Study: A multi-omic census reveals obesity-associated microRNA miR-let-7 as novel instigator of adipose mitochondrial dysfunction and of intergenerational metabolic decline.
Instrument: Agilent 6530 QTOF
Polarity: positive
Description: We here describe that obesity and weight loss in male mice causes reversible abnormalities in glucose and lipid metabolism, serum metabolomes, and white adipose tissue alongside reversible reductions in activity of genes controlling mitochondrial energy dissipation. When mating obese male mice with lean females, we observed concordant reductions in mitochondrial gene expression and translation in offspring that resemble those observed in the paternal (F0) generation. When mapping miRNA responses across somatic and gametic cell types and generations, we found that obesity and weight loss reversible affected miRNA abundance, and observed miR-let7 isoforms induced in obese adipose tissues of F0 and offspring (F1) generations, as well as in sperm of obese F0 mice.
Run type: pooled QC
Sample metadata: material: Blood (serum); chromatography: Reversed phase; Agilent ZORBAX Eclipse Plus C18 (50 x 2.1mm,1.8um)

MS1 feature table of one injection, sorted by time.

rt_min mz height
3.66 123.057 9.1e2
3.66 184.982 7.8e2
3.66 186.075 7.5e2
3.67 262.166 1.3e3
3.67 318.153 4.0e3
3.67 407.104 2.5e3
3.67 226.128 2.2e3
3.68 318.151 4.2e3
3.68 407.107 2.2e3
3.68 173.079 2.0e3
3.68 128.070 8.3e2
3.68 172.957 1.1e3
3.68 139.967 8.5e2
3.69 333.108 1.1e3
3.69 179.126 9.8e2
3.70 272.111 3.5e3
3.70 346.180 1.2e3
3.70 221.092 3.5e3
3.70 182.080 2.0e3
3.70 223.989 1.4e3
3.71 382.081 1.4e3
3.71 225.075 1.2e3
3.71 224.126 1.0e3
3.71 308.033 2.7e3
3.71 110.012 1.5e3
3.71 116.071 1.3e3
3.72 100.185 1.3e3
3.72 199.146 1.0e3
3.72 146.077 9.5e2
3.72 208.134 8.8e2
3.73 106.086 3.4e3
3.73 230.136 1.5e3
3.73 436.200 1.4e3
3.73 334.184 8.5e2
3.73 174.956 7.6e2
3.73 113.961 7.5e2
3.73 140.962 6.9e2
3.74 359.192 1.8e3
3.74 156.043 1.4e3
3.74 260.161 1.1e3
3.74 139.963 8.9e2
3.74 131.929 8.8e2
3.74 124.086 7.5e2
3.74 127.039 8.8e2
3.75 223.991 1.2e3
3.75 210.076 9.2e2
3.75 122.964 1.7e3
3.75 188.092 1.1e3
3.76 216.086 2.8e3
3.76 252.076 9.4e2
3.76 144.050 6.8e2
3.76 177.112 2.3e3
3.76 274.124 1.2e3
3.77 89.060 4.0e3
3.77 279.077 2.3e3
3.77 240.181 1.7e3
3.77 125.026 1.6e3
3.77 117.039 1.4e3
3.77 151.096 1.4e3
3.77 218.268 1.0e3
3.77 45.034 8.3e2
3.78 196.236 1.3e3
3.78 207.984 1.2e3
3.78 203.139 2.0e3
3.78 274.172 1.1e3
3.79 191.090 3.7e3
3.79 447.182 2.2e3
3.79 145.047 1.5e3
3.79 180.991 6.8e2
3.79 178.053 2.7e3
3.79 484.756 2.1e3
3.79 103.040 1.8e3
3.79 189.122 1.5e3
3.79 124.029 1.4e3
3.79 263.021 1.3e3
3.79 113.965 7.8e2
3.80 619.117 1.6e3
3.80 376.165 1.1e3
3.80 472.178 7.1e2
3.80 401.094 4.1e3
3.80 451.132 3.3e3
3.80 601.301 2.5e3
3.80 269.040 1.6e3
3.80 485.251 1.1e3
3.81 302.121 1.3e3
3.81 199.143 1.1e3
3.81 229.152 1.0e3
3.81 176.129 7.9e2
3.81 429.148 7.6e2
3.81 365.493 1.6e3
3.81 347.182 8.9e2
3.82 547.235 4.1e3
3.82 355.173 1.8e3
3.82 532.760 1.5e3
3.82 200.141 6.9e2
3.83 356.228 2.9e3
3.83 539.249 2.3e3
3.83 437.162 9.5e2
3.83 219.121 1.5e3
3.83 399.102 1.4e3
3.83 272.170 1.4e3
3.83 328.157 8.5e2
3.83 558.228 7.3e2
3.84 377.125 3.6e3
3.84 247.138 2.3e3
3.84 96.961 7.9e2
3.84 480.220 1.7e3
3.84 312.675 1.2e3
3.84 263.077 1.2e3
3.85 405.199 2.5e3
3.85 261.140 1.2e3
3.85 249.103 9.5e2
3.85 449.251 7.9e2
3.85 351.701 1.0e3
3.86 182.080 4.0e3
3.86 362.178 2.7e3
3.86 142.087 2.1e3
3.86 159.005 1.2e3
3.86 130.047 9.8e2
3.86 156.043 9.0e2
3.86 140.068 3.6e3
3.86 160.098 1.0e3
3.86 186.078 6.9e2
3.87 247.119 1.3e3
3.87 419.320 9.2e2
3.87 142.964 6.8e2
3.87 184.986 9.2e2
3.87 172.959 9.2e2
3.87 123.061 8.9e2
3.87 124.088 7.7e2
3.87 229.154 7.5e2
3.88 433.248 1.8e3
3.88 456.748 1.1e3
3.88 144.039 7.2e2
3.89 254.137 3.7e3
3.89 173.081 2.2e3
3.89 223.989 1.2e3
3.89 68.994 1.1e3
3.89 85.029 8.6e2
3.89 196.122 8.5e2
3.89 91.505 8.4e2
3.90 194.121 1.1e3
3.90 495.158 3.2e3
3.90 179.090 8.8e2
3.90 135.101 7.7e2
3.90 171.993 6.8e2
3.91 157.084 2.4e3
3.91 106.086 2.1e3
3.91 167.012 1.4e3
3.91 90.508 1.3e3
3.92 199.144 2.6e3
3.92 115.084 1.2e3
3.92 102.127 1.0e3
3.92 305.125 8.4e2
3.92 389.197 7.5e2
3.92 199.141 2.1e3
3.92 1041.430 1.2e3
3.92 467.102 1.1e3
3.93 445.121 4.1e3
3.93 146.117 3.9e3
3.93 461.092 1.9e3
3.93 195.995 1.2e3
3.93 322.134 1.1e3
3.93 123.059 1.0e3
3.93 207.988 8.9e2
3.93 274.128 8.5e2
3.93 419.314 8.3e2
3.94 316.137 2.9e3
3.94 136.051 2.4e3
3.94 400.252 1.4e3
3.94 156.042 1.1e3
3.94 154.970 9.6e2
3.94 384.222 2.5e3
3.95 235.118 2.2e3
3.95 406.204 1.9e3
3.95 330.081 1.7e3
3.95 229.154 1.3e3
3.95 144.063 8.1e2
3.95 250.110 1.7e3
3.95 389.136 1.2e3
3.95 143.109 9.9e2
3.95 243.086 7.3e2
3.96 421.148 4.0e3
3.96 318.152 2.9e3
3.96 231.169 2.7e3
3.96 165.113 1.6e3
3.96 280.130 1.4e3
3.96 110.011 1.4e3
3.96 171.112 8.9e2
3.96 304.175 4.0e3
3.96 298.098 3.6e3
3.96 154.967 1.3e3
3.97 443.127 1.0e3
3.97 140.964 9.1e2
3.97 139.965 7.9e2
3.97 276.180 2.0e3
3.97 151.039 7.6e2
3.97 151.093 7.1e2
3.98 133.087 4.2e3
3.98 323.102 2.3e3
3.98 89.060 2.3e3
3.98 177.111 1.5e3
3.98 223.986 1.4e3
3.98 90.512 9.5e2
3.98 710.504 9.5e2
3.98 993.705 9.2e2
3.98 130.047 7.5e2
3.98 109.943 6.8e2
3.99 710.086 2.5e3
3.99 827.929 1.8e3
3.99 828.091 1.8e3
3.99 710.359 1.6e3
3.99 284.208 1.4e3
3.99 60.046 9.3e2
3.99 621.444 7.6e2
3.99 412.564 7.4e2
3.99 710.072 1.9e3
3.99 206.046 1.6e3
3.99 539.187 1.1e3
3.99 110.010 1.1e3
4.00 413.142 3.2e3
4.00 223.116 2.7e3
4.00 129.055 2.6e3
4.00 151.035 8.2e2
4.00 116.072 8.0e2
4.00 348.068 7.7e2
4.00 115.077 2.8e3
4.00 321.152 2.7e3
4.00 316.197 1.3e3
4.00 100.184 8.6e2
4.00 166.086 7.9e2
4.01 585.794 4.3e3
4.01 235.117 1.9e3
4.01 316.194 1.6e3
4.01 103.040 1.6e3
4.01 88.509 7.4e2
4.01 313.067 2.0e3
4.02 463.108 3.8e3
4.02 305.023 3.0e3
4.02 786.161 1.3e3
4.02 637.237 1.3e3
4.02 307.129 1.3e3
4.02 150.526 9.5e2
4.02 790.886 3.4e3
4.02 740.860 3.1e3
4.02 131.070 2.2e3
4.02 140.068 2.0e3
4.02 511.133 1.3e3
4.02 842.328 1.3e3
4.02 505.111 1.2e3
4.02 415.047 9.7e2
4.02 790.442 8.3e2
4.03 117.060 3.5e3
4.03 493.908 2.1e3
4.03 461.245 1.1e3
4.03 119.067 1.1e3
4.03 77.038 8.1e2
4.03 221.095 8.1e2
4.03 1012.941 1.4e3
4.03 175.116 8.7e2
4.04 917.893 4.0e3
4.04 276.179 2.3e3
4.04 428.250 1.2e3
4.04 574.300 1.1e3
4.04 573.313 8.5e2
4.04 319.132 8.0e2
4.05 450.217 3.1e3
4.05 449.964 2.8e3
4.05 459.701 2.1e3
4.05 459.452 2.0e3
4.05 661.324 1.7e3
4.05 1048.400 8.6e2
4.05 929.887 8.4e2
4.05 593.613 8.0e2
4.05 606.943 3.7e3
4.05 612.599 2.6e3
4.05 456.208 2.3e3
4.05 844.314 1.9e3
4.05 612.930 1.4e3
4.05 284.134 1.2e3
4.05 866.295 9.7e2
4.05 619.948 7.2e2
4.06 463.695 3.6e3
4.06 456.455 1.7e3
4.06 920.900 1.6e3
4.06 936.869 1.5e3
4.06 617.259 1.2e3
4.06 232.151 8.7e2
4.06 487.156 4.3e3
4.06 195.077 1.1e3
4.06 245.097 8.5e2
4.07 445.254 1.6e3
4.07 163.038 1.6e3
4.07 100.158 1.1e3
4.07 859.886 8.4e2
4.07 847.374 8.0e2
4.07 202.066 1.9e3
4.07 113.964 8.2e2
4.08 421.174 2.4e3
4.08 283.129 2.2e3
4.08 613.263 1.1e3
4.08 369.193 9.0e2
4.08 284.130 7.5e2
4.08 147.077 7.4e2
4.08 416.215 1.6e3
4.08 363.027 1.4e3
4.08 186.073 8.8e2
4.08 116.071 7.3e2
4.09 601.207 1.9e3
4.09 183.098 1.6e3
4.09 688.418 1.5e3
4.09 357.239 1.3e3
4.09 610.863 1.0e3
4.09 891.812 7.4e2
4.10 611.192 4.0e3
4.10 916.280 4.0e3
4.10 143.106 2.9e3
4.10 566.905 2.6e3
4.10 908.292 2.6e3
4.10 605.867 2.1e3
4.10 460.274 1.5e3
4.10 911.804 1.4e3
4.10 991.362 1.0e3
4.10 897.838 9.2e2
4.10 732.391 9.0e2
4.10 927.274 8.1e2
4.10 915.787 7.6e2
4.10 158.096 1.8e3
4.10 567.234 1.3e3
4.10 178.122 1.2e3
4.10 166.086 1.1e3
4.10 279.145 8.2e2
4.10 919.283 7.7e2
4.11 223.990 1.1e3
4.11 359.135 1.0e3
4.11 263.075 8.7e2
4.11 539.184 3.7e3
4.11 230.101 1.1e3
4.11 110.012 9.6e2
4.11 98.984 8.1e2
4.12 952.485 3.3e3
4.12 133.087 2.0e3
4.12 89.060 1.5e3
4.12 177.111 1.3e3
4.12 395.218 1.2e3
4.12 360.214 1.1e3
4.12 853.803 1.0e3
4.12 244.081 2.1e3
4.12 129.055 1.4e3
4.12 88.510 8.5e2
4.13 167.012 1.8e3
4.13 666.311 1.0e3
4.13 130.966 7.3e2
4.13 218.079 3.6e3
4.13 273.095 2.8e3
4.13 178.086 1.4e3
4.13 150.092 1.0e3
4.14 190.052 2.3e3
4.14 158.101 2.3e3
4.14 217.107 1.3e3
4.14 621.274 1.2e3
4.14 333.117 1.0e3
4.14 130.046 1.0e3
4.14 360.224 9.1e2
4.14 180.987 8.6e2
4.14 68.994 8.2e2
4.15 509.202 2.1e3
4.15 224.095 1.9e3
4.15 101.079 1.8e3
4.15 514.286 1.6e3
4.15 186.111 1.4e3
4.15 531.183 1.3e3
4.15 217.104 1.2e3
4.15 102.129 9.0e2
4.15 342.209 7.5e2
4.15 420.732 7.2e2
4.15 122.964 1.5e3
4.15 103.039 1.2e3
4.15 147.076 8.3e2
4.16 179.991 1.6e3
4.16 357.095 1.1e3
4.16 145.046 1.1e3
4.16 168.054 7.7e2
4.16 285.175 7.1e2
4.16 267.144 2.8e3
4.16 408.220 2.4e3
4.16 559.490 2.0e3
4.16 263.143 9.7e2
4.16 172.958 9.2e2
4.16 154.970 9.1e2
4.16 183.984 8.7e2
4.16 116.071 7.8e2
4.17 245.101 3.3e3
4.17 559.293 3.1e3
4.17 698.864 1.7e3
4.17 390.183 1.4e3
4.17 698.612 1.4e3
4.17 223.120 1.2e3
4.17 931.486 1.0e3
4.17 699.356 9.2e2
